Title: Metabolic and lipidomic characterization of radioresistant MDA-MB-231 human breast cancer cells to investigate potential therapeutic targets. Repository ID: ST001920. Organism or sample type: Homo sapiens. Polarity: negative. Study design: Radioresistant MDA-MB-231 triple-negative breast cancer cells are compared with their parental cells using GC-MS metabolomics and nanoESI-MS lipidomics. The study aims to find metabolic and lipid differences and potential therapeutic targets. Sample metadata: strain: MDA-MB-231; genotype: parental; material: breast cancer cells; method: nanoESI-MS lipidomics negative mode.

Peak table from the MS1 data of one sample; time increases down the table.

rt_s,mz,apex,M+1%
11,648.6,2.6e3,-
11,1083.8,2.4e3,-
11,845.3,2.3e3,-
11,835.6,5.6e3,-
11,790.4,4.4e3,43
11,792.5,2.7e3,-
11,639.5,2.4e3,-
11,1088.8,2.3e3,-
11,538.1,5.5e3,-
11,588.7,3.4e3,-
11,618.0,2.9e3,-
11,1038.4,2.8e3,-
11,634.1,2.6e3,-
11,1066.3,2.5e3,-
11,1070.5,2.4e3,-
11,746.6,2.4e3,-
11,620.0,2.2e3,64
11,789.6,4.9e3,-
11,888.7,4.3e3,69
11,807.0,3.8e3,-
11,775.5,3.1e3,-
11,833.3,2.9e3,-
11,810.7,2.5e3,-
11,720.5,2.4e3,-
11,601.2,2.2e3,-
11,1012.6,2.1e3,-
11,790.4,4.8e3,40
11,538.4,3.7e3,-
11,606.3,3.3e3,-
11,889.6,3.1e3,77
11,623.4,2.8e3,-
11,821.5,2.4e3,-
11,816.5,2.3e3,-
11,552.1,4.1e3,-
11,540.3,3.2e3,-
11,616.5,3.0e3,-
11,630.9,2.8e3,-
11,890.6,2.5e3,61
11,764.5,2.3e3,-
11,987.5,2.3e3,-
